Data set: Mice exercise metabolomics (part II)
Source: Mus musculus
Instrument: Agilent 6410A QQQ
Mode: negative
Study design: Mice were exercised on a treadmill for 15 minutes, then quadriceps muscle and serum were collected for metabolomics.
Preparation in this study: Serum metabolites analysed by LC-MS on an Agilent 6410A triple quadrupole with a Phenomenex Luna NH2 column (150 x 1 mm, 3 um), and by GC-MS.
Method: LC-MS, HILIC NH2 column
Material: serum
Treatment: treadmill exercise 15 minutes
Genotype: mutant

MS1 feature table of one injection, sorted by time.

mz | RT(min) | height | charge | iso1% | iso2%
330.089 | 0.21 | 8.5e2 | - | - | -
275.107 | 0.21 | 8.4e2 | - | - | -
327.027 | 0.26 | 9.0e2 | - | - | -
263.056 | 0.29 | 1.6e3 | - | - | -
271.089 | 0.29 | 9.4e2 | - | - | -
233.001 | 0.34 | 1.1e3 | - | - | -
271.087 | 0.39 | 1.2e3 | - | - | -
325.023 | 0.41 | 1.8e3 | - | - | -
177.043 | 0.43 | 1.2e3 | - | - | -
330.084 | 0.48 | 9.5e2 | - | - | -
331.097 | 0.56 | 8.5e2 | - | - | -
276.052 | 0.56 | 8.3e2 | - | - | -
230.991 | 0.58 | 9.7e2 | - | - | -
336.898 | 0.59 | 1.0e3 | - | - | -
199.170 | 0.63 | 9.7e2 | - | - | -
174.958 | 0.63 | 8.6e2 | - | - | -
336.902 | 0.73 | 8.1e2 | - | - | -
263.059 | 0.78 | 1.7e3 | - | - | -
325.021 | 0.78 | 1.5e3 | - | - | -
233.925 | 0.78 | 9.9e2 | - | - | -
248.047 | 0.79 | 1.9e3 | - | - | -
129.093 | 0.83 | 1.2e3 | - | - | -
233.928 | 0.83 | 1.0e3 | - | - | -
134.896 | 0.86 | 1.9e3 | - | - | -
271.157 | 0.91 | 8.4e2 | - | - | -
339.036 | 0.94 | 1.5e3 | - | - | -
330.979 | 0.94 | 8.4e2 | - | - | -
173.958 | 0.98 | 8.4e2 | - | - | -
263.056 | 1.01 | 2.1e3 | 1 | 18 | -
195.813 | 1.01 | 1.8e3 | - | - | -
325.022 | 1.03 | 1.5e3 | - | - | -
177.044 | 1.04 | 1.2e3 | - | - | -
250.042 | 1.06 | 1.0e3 | - | - | -
234.006 | 1.08 | 1.2e3 | - | - | -
241.219 | 1.08 | 8.9e2 | - | - | -
280.985 | 1.11 | 1.1e3 | - | - | -
316.067 | 1.14 | 8.4e2 | - | - | -
209.936 | 1.16 | 1.4e3 | - | - | -
209.068 | 1.16 | 1.1e3 | - | - | -
329.093 | 1.18 | 9.0e2 | - | - | -
194.907 | 1.19 | 1.5e3 | - | - | -
262.063 | 1.19 | 8.1e2 | - | - | -
285.103 | 1.21 | 3.7e3 | - | - | -
195.814 | 1.23 | 1.6e3 | - | - | -
271.085 | 1.23 | 1.2e3 | - | - | -
312.910 | 1.29 | 1.5e3 | - | - | -
211.067 | 1.29 | 8.4e2 | - | - | -
329.097 | 1.31 | 9.3e2 | - | - | -
339.038 | 1.33 | 1.5e3 | - | - | -
208.075 | 1.36 | 2.4e3 | - | - | -
154.951 | 1.36 | 2.1e3 | - | - | -
256.241 | 1.36 | 1.4e3 | - | - | -
271.089 | 1.36 | 1.1e3 | - | - | -
327.020 | 1.38 | 1.1e3 | - | - | -
248.045 | 1.39 | 2.1e3 | - | - | -
209.071 | 1.39 | 1.0e3 | - | - | -
330.082 | 1.39 | 8.5e2 | - | - | -
274.054 | 1.41 | 2.0e3 | - | - | -
233.928 | 1.43 | 1.0e3 | - | - | -
339.037 | 1.44 | 1.5e3 | - | - | -
209.936 | 1.44 | 8.5e2 | - | - | -
271.160 | 1.44 | 8.1e2 | - | - | -
345.095 | 1.48 | 1.2e3 | - | - | -
180.991 | 1.49 | 9.5e2 | - | - | -
177.042 | 1.49 | 9.3e2 | - | - | -
230.987 | 1.53 | 1.2e3 | - | - | -
285.102 | 1.54 | 3.9e3 | - | - | -
701.508 | 1.54 | 3.3e3 | - | - | -
703.520 | 1.54 | 2.8e3 | - | - | -
208.072 | 1.56 | 2.2e3 | - | - | -
657.518 | 1.56 | 2.1e3 | - | - | -
670.586 | 1.56 | 9.8e2 | - | - | -
683.584 | 1.58 | 2.7e3 | - | - | -
723.518 | 1.58 | 1.4e3 | 1 | 48 | -
614.528 | 1.58 | 1.3e3 | - | - | -
130.994 | 1.58 | 1.2e3 | - | - | -
352.854 | 1.58 | 9.5e2 | - | - | -
587.494 | 1.58 | 8.2e2 | - | - | -
281.250 | 1.59 | 3.5e3 | - | - | -
599.503 | 1.59 | 3.3e3 | - | - | -
678.533 | 1.59 | 3.1e3 | - | - | -
279.234 | 1.59 | 3.0e3 | 1 | 14 | -
725.536 | 1.59 | 2.9e3 | 1 | 54 | -
681.567 | 1.59 | 2.8e3 | - | - | -
727.551 | 1.59 | 2.4e3 | 1 | 49 | -
649.504 | 1.59 | 2.0e3 | 1 | 48 | -
256.237 | 1.59 | 1.8e3 | - | - | -
586.498 | 1.59 | 1.6e3 | - | - | -
199.172 | 1.59 | 1.4e3 | - | - | -
646.614 | 1.59 | 1.2e3 | 1 | 33 | -
121.031 | 1.59 | 1.1e3 | - | - | -
697.511 | 1.59 | 1.0e3 | - | - | -
411.246 | 1.59 | 9.8e2 | - | - | -
588.491 | 1.59 | 9.2e2 | - | - | -
644.961 | 1.59 | 8.6e2 | - | - | -
610.543 | 1.61 | 3.9e3 | 1 | 44 | -
623.544 | 1.61 | 2.3e3 | - | - | -
585.344 | 1.61 | 1.7e3 | - | - | -
309.225 | 1.61 | 1.4e3 | - | - | -
536.505 | 1.61 | 1.3e3 | - | - | -
